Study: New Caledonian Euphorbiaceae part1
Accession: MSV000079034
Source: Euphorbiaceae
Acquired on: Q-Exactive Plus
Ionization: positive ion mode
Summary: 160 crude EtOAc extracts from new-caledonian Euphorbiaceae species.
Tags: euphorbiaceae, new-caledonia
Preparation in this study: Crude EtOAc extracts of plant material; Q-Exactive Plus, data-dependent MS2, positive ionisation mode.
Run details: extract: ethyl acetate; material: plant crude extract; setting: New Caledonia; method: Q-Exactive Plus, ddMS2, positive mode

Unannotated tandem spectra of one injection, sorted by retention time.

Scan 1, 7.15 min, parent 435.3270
over 40% | 95.086, 107.086, 109.101, 121.101, 133.101, 163.148, 175.148, 177.164, 389.320, 435.332

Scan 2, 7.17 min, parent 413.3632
10 to 40% | 109.101, 121.101
over 40% | 55.055, 57.071, 69.070, 71.086, 81.070, 83.086, 95.086, 97.102

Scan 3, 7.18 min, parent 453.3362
10 to 40% | 95.086, 107.086, 109.101, 121.101, 135.117, 175.148, 425.341, 435.326
over 40% | 383.331, 453.337

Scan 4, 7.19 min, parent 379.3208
10 to 40% | 69.071, 97.065, 107.086, 121.101
over 40% | 67.055, 81.070, 93.070, 95.050, 95.086, 109.101

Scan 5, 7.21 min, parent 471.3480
up to 10% | 366.291
10 to 40% | 63.937, 95.086, 367.301, 384.334, 425.342, 435.327, 454.340
over 40% | 383.331, 453.337

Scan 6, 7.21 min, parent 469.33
10 to 40% | 107.086, 135.117, 381.317
over 40% | 69.071, 81.071, 95.086, 109.101, 121.101, 423.328, 469.324

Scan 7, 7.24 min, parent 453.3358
over 40% | 64.033, 95.086, 107.086, 119.086, 121.101, 133.101, 175.148, 189.164, 201.164, 453.338

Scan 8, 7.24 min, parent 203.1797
10 to 40% | 81.070, 107.086, 109.102, 119.086, 161.132
over 40% | 95.086, 105.070, 133.101, 147.117, 203.180

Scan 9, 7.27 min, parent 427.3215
up to 10% | 81.070
10 to 40% | 95.086, 109.102, 121.102, 135.117, 243.174, 273.222, 382.319, 427.321
over 40% | 381.316

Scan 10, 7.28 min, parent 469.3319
10 to 40% | 81.070, 109.101, 121.101, 137.133, 283.242, 322.265, 469.331
over 40% | 95.086, 409.310, 423.326

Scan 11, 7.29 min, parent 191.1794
10 to 40% | 69.070, 83.086, 93.070, 109.101, 149.132
over 40% | 95.086, 107.086, 121.101, 135.117, 191.179

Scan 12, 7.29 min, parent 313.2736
10 to 40% | 57.034, 67.055, 69.070, 81.070, 83.086, 95.086, 109.101
over 40% | 57.071, 71.086, 85.102

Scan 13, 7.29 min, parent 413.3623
10 to 40% | 57.034, 85.102
over 40% | 55.055, 57.071, 69.070, 71.086, 81.070, 83.086, 95.086, 97.102

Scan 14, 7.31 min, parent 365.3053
over 40% | 67.055, 69.071, 81.070, 83.086, 93.070, 95.086, 97.102, 107.086, 121.101, 135.117

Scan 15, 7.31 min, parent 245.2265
10 to 40% | 121.102, 123.117, 135.117, 163.148
over 40% | 95.086, 109.102, 149.133, 175.148, 189.164, 245.227

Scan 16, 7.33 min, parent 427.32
10 to 40% | 95.086, 109.102, 121.102, 243.175, 339.269, 382.319, 409.310, 427.322
over 40% | 340.276, 381.316

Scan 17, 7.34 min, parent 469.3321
over 40% | 63.977, 69.071, 81.071, 95.086, 107.086, 109.102, 121.102, 123.117, 283.242, 409.310

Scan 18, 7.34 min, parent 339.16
10 to 40% | 159.011, 169.032, 171.011, 172.991, 187.006, 201.022, 205.017, 227.038
over 40% | 176.986, 191.001

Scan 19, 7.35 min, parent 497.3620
up to 10% | 63.933, 107.086
10 to 40% | 95.086, 109.101, 119.086, 133.101, 147.117, 203.180, 479.351
over 40% | 497.362

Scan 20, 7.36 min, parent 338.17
10 to 40% | 157.016, 167.037, 169.016, 170.995, 176.986, 191.001, 203.021
over 40% | 174.990, 185.011, 189.006

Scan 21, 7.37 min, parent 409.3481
over 40% | 95.086, 107.086, 109.102, 121.102, 135.081, 149.133, 163.149, 175.149, 189.164, 203.180

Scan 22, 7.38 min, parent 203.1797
10 to 40% | 105.070, 107.086, 121.101, 161.133
over 40% | 95.086, 109.101, 119.086, 133.101, 147.117, 203.180

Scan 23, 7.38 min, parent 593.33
10 to 40% | 63.962, 245.048, 279.090, 489.243, 529.285
over 40% | 447.221, 448.228, 449.237, 463.254, 465.270

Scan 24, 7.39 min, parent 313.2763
10 to 40% | 57.035, 67.055, 69.071, 81.071, 83.087, 95.087, 109.102
over 40% | 57.071, 71.087, 85.102

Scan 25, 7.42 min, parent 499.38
up to 10% | 329.248, 347.257
10 to 40% | 194.129, 400.293, 468.354, 483.312
over 40% | 63.996, 399.289, 467.352, 499.380

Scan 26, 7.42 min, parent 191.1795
10 to 40% | 69.071, 83.086, 93.070, 107.086, 109.101, 149.133
over 40% | 95.086, 121.101, 135.117, 191.179

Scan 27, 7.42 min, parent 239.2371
10 to 40% | 55.055, 67.055, 69.071, 83.086, 85.102, 109.101
over 40% | 57.071, 71.086, 81.070, 95.086

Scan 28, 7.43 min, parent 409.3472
over 40% | 81.071, 95.086, 107.086, 109.102, 121.102, 135.117, 149.133, 163.149, 175.149, 203.180

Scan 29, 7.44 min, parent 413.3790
over 40% | 57.071, 69.071, 71.086, 81.070, 83.086, 95.086, 105.070, 109.101, 159.117, 161.132

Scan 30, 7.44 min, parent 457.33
10 to 40% | 63.923, 95.086, 109.102, 137.133, 440.324
over 40% | 165.127, 193.122, 369.316, 411.326, 439.321

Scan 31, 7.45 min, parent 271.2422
10 to 40% | 135.117, 147.117
over 40% | 69.071, 81.070, 95.086, 105.070, 109.102, 119.086, 137.133, 271.242

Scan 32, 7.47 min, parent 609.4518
over 40% | 67.055, 69.070, 81.070, 93.070, 95.086, 107.086, 109.101, 119.085, 145.101, 159.117

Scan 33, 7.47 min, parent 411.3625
10 to 40% | 81.070, 107.086, 149.132, 163.148, 189.164
over 40% | 95.086, 109.101, 121.101, 135.117, 175.148

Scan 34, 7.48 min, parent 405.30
up to 10% | 69.071, 121.101, 133.101, 187.148, 203.104
10 to 40% | 81.071, 95.086, 109.101, 153.055
over 40% | 405.299

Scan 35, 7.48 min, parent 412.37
10 to 40% | 149.133, 175.148, 189.164, 203.180
over 40% | 81.070, 95.086, 107.086, 109.102, 121.101, 135.117

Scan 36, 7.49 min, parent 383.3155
over 40% | 57.071, 69.071, 71.086, 81.070, 83.086, 95.086, 97.102, 105.070, 109.102, 111.117

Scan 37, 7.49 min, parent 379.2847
10 to 40% | 55.055, 69.070, 83.086, 93.070, 107.086, 123.117
over 40% | 67.055, 81.070, 95.086, 109.101

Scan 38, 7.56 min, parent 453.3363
10 to 40% | 69.071, 81.071, 95.086, 109.102, 121.102, 135.117, 407.334
over 40% | 89.060, 435.327, 453.337

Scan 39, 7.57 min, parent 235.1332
up to 10% | 162.068, 179.070, 188.083, 202.099
10 to 40% | 151.076, 177.091, 192.078, 193.086, 217.123
over 40% | 235.133

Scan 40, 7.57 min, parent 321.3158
10 to 40% | 55.055, 67.055, 121.101
over 40% | 57.071, 69.071, 81.070, 83.086, 95.086, 97.102, 109.102

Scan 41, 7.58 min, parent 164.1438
up to 10% | 90.948, 107.086
10 to 40% | 72.938, 131.974
over 40% | 113.964, 164.143

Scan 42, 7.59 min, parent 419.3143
up to 10% | 81.071, 95.086, 107.086, 119.086, 121.102, 133.101, 137.133, 145.102, 340.687
over 40% | 419.315

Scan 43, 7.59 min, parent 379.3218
over 40% | 67.055, 69.071, 81.071, 83.086, 93.071, 95.086, 97.102, 109.102, 121.102, 135.117

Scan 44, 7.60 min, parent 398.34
over 40% | 63.994, 69.070, 81.070, 83.086, 93.070, 95.086, 107.086, 109.101, 121.101, 135.117

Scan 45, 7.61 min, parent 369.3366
10 to 40% | 111.117
over 40% | 55.055, 57.071, 69.070, 81.070, 83.086, 95.086, 97.102, 109.101, 121.101

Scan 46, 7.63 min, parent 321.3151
10 to 40% | 55.055, 67.055, 121.101
over 40% | 57.070, 69.070, 81.070, 83.086, 95.086, 97.101, 109.101

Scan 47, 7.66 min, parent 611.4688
over 40% | 67.055, 69.071, 81.070, 93.070, 95.086, 107.086, 109.102, 121.102, 145.101, 159.117

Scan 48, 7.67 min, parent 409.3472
over 40% | 95.086, 107.086, 109.102, 121.101, 149.133, 163.148, 175.148, 177.164, 189.164, 203.179

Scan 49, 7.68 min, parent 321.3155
10 to 40% | 67.055, 121.102
over 40% | 55.055, 57.071, 69.071, 81.071, 83.086, 95.086, 97.102, 109.102

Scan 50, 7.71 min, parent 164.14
up to 10% | 90.948
10 to 40% | 72.938, 131.974
over 40% | 113.964, 164.143

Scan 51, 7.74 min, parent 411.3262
10 to 40% | 119.086, 123.117, 201.164
over 40% | 81.071, 95.086, 107.086, 109.102, 121.102, 133.102, 135.117

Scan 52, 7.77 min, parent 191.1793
10 to 40% | 69.070, 83.086, 93.070, 107.086, 109.101, 149.132
over 40% | 95.086, 121.101, 135.117, 191.179

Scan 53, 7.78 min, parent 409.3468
10 to 40% | 149.133
over 40% | 95.086, 107.086, 109.102, 119.086, 121.101, 135.117, 161.133, 175.148, 189.163

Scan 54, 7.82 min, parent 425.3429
over 40% | 69.071, 81.071, 95.086, 107.086, 109.102, 121.102, 123.117, 133.102, 135.117, 425.342

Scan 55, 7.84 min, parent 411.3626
10 to 40% | 69.071, 107.086, 123.117, 135.117, 191.107
over 40% | 81.070, 95.086, 109.101, 121.101, 137.133

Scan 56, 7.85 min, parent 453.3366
10 to 40% | 93.070, 133.101, 135.117
over 40% | 63.969, 95.086, 107.086, 109.102, 119.086, 121.101, 203.179

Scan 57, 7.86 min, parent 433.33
up to 10% | 67.055, 107.086, 135.117, 151.076
10 to 40% | 69.071, 81.070, 95.086, 109.102, 121.101
over 40% | 433.329

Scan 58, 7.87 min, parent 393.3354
over 40% | 67.055, 69.071, 81.070, 83.086, 93.070, 95.086, 97.102, 109.101, 121.101, 135.117

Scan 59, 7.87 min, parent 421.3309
up to 10% | 95.086, 123.044, 138.063, 153.055, 167.070
10 to 40% | 57.071, 168.078
over 40% | 137.060

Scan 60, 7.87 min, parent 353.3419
over 40% | 57.071, 69.071, 71.086, 81.070, 83.086, 95.086, 97.102, 109.101, 121.101, 135.117

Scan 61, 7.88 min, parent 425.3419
10 to 40% | 81.071, 109.102, 121.101, 123.117, 135.117, 137.133, 339.268, 340.276
over 40% | 95.086, 425.342

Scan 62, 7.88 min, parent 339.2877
10 to 40% | 57.071, 63.994, 69.071, 81.070, 83.086, 95.086, 97.101, 109.102, 189.006
over 40% | 339.288

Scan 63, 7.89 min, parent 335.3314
over 40% | 55.055, 57.071, 67.055, 69.070, 81.070, 83.086, 95.086, 97.102, 109.101, 121.101

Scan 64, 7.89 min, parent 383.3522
10 to 40% | 55.055, 121.101, 135.117
over 40% | 57.071, 69.070, 81.070, 83.086, 95.086, 97.102, 109.101

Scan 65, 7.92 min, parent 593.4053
up to 10% | 177.055, 308.192, 310.209, 449.289
10 to 40% | 64.006, 167.105, 451.305
over 40% | 165.089, 307.189, 309.205

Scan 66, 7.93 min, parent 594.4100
up to 10% | 166.092, 449.288
10 to 40% | 167.105, 308.192, 310.208, 451.304, 452.307
over 40% | 165.089, 307.189, 309.204

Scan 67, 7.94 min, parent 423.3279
up to 10% | 69.071, 135.117, 163.149, 285.187
10 to 40% | 81.071, 95.086, 107.086, 109.102, 121.102
over 40% | 423.327

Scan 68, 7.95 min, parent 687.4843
up to 10% | 67.055, 69.071, 81.071, 93.071, 95.086, 352.219
10 to 40% | 63.910, 407.242
over 40% | 351.216, 687.484

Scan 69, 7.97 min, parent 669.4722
up to 10% | 64.032, 64.036, 81.071, 95.086, 283.264, 311.296, 375.251
10 to 40% | 373.236
over 40% | 317.209, 669.472

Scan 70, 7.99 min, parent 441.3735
over 40% | 57.071, 69.071, 81.071, 83.086, 95.086, 97.102, 107.086, 109.102, 121.101, 135.117

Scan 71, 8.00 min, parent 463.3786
10 to 40% | 71.086, 83.086, 137.060, 151.075
over 40% | 57.071, 69.071, 139.076, 177.091, 179.070, 445.368

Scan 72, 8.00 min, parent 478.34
up to 10% | 57.071, 69.071, 81.070, 83.086, 95.086, 107.086, 109.102, 121.102, 153.055
over 40% | 478.339

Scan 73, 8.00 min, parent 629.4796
over 40% | 67.055, 71.086, 81.071, 93.071, 95.086, 99.081, 107.086, 121.102, 135.117, 179.143

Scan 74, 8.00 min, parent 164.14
up to 10% | 90.948
10 to 40% | 72.938, 131.975
over 40% | 113.964, 164.144

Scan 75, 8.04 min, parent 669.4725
up to 10% | 81.071, 95.087, 284.268, 312.300, 391.247
10 to 40% | 283.265, 311.296, 373.238
over 40% | 317.211, 669.475

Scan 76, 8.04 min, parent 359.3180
10 to 40% | 67.055, 69.071, 81.071, 83.087, 97.102, 109.102
over 40% | 57.071, 71.087, 85.102, 95.087

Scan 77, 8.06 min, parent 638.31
up to 10% | 503.246, 531.244, 549.289
10 to 40% | 473.235, 474.238, 485.235, 587.267, 588.270
over 40% | 559.272, 560.275

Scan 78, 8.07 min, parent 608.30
up to 10% | 447.217, 473.235, 549.277
10 to 40% | 460.224, 461.232, 462.236
over 40% | 547.271, 548.274, 608.295

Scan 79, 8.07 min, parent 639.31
up to 10% | 504.248, 559.272, 589.272
10 to 40% | 283.263, 311.295, 474.237, 486.239, 588.269
over 40% | 560.274, 561.278

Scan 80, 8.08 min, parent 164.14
up to 10% | 90.948, 122.072, 131.974, 135.104
10 to 40% | 72.938, 113.964
over 40% | 164.144

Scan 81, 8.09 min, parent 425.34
10 to 40% | 69.071, 81.070, 109.102, 121.102, 135.117, 137.133, 383.332, 407.330
over 40% | 95.086, 425.342

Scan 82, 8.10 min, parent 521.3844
10 to 40% | 57.071, 97.102, 109.101, 139.075, 163.112
over 40% | 69.071, 81.070, 83.086, 95.086, 177.091

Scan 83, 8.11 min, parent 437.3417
up to 10% | 69.071, 81.071, 99.045, 107.086, 109.102, 121.102, 299.202, 419.332
10 to 40% | 95.086
over 40% | 437.343

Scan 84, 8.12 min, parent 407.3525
over 40% | 67.055, 69.071, 81.071, 83.086, 93.070, 95.086, 97.102, 109.102, 121.102, 135.117

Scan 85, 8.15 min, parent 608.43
up to 10% | 146.032
10 to 40% | 145.029, 178.059, 548.276
over 40% | 177.055

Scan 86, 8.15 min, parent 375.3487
up to 10% | 64.033, 69.071
over 40% | 57.071, 59.050, 71.086, 85.102

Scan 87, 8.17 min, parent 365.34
10 to 40% | 55.055, 57.071, 67.055, 123.117
over 40% | 69.071, 81.071, 83.086, 95.086, 97.102, 109.102

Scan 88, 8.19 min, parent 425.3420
10 to 40% | 81.070, 107.086, 109.102, 135.117, 175.148, 177.164, 407.331
over 40% | 95.086, 121.101, 425.341

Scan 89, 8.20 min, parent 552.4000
up to 10% | 63.896, 364.254
10 to 40% | 193.121, 212.135, 363.251, 382.266
over 40% | 211.131, 381.262

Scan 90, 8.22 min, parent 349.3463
10 to 40% | 67.055, 121.101
over 40% | 55.055, 57.071, 69.070, 81.070, 83.086, 95.086, 97.101, 109.101

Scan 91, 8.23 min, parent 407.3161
up to 10% | 95.086, 105.070, 109.102
10 to 40% | 93.070, 121.065, 135.117
over 40% | 107.086, 133.101, 161.096, 179.107

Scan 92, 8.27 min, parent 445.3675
up to 10% | 81.070, 95.086, 97.102, 149.096, 163.111, 164.083
10 to 40% | 69.070, 83.086, 205.122
over 40% | 165.091

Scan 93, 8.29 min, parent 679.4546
up to 10% | 305.281
10 to 40% | 186.065, 469.361
over 40% | 468.357

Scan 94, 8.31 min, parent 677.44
up to 10% | 305.282
10 to 40% | 186.065, 469.361
over 40% | 468.358

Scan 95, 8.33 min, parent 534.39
up to 10% | 146.032
10 to 40% | 178.058
over 40% | 145.028, 177.055

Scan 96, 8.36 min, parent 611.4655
10 to 40% | 67.055, 81.070, 93.070, 95.086, 107.086, 121.101, 133.101, 147.117, 312.298
over 40% | 311.294

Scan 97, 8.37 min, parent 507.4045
10 to 40% | 69.070
over 40% | 57.071, 67.055, 71.086, 81.070, 83.086, 85.102, 93.070, 95.086, 107.086

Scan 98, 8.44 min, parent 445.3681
10 to 40% | 57.071, 63.913, 69.071, 81.071, 83.086, 95.086, 109.102, 177.091, 203.107
over 40% | 165.091

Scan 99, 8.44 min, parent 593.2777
up to 10% | 311.294, 420.233, 550.291, 565.284
10 to 40% | 504.248, 549.287
over 40% | 503.245

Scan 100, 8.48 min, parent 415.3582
over 40% | 57.071, 71.086, 81.070, 83.086, 95.086, 97.102, 109.102, 175.112, 397.346, 415.356
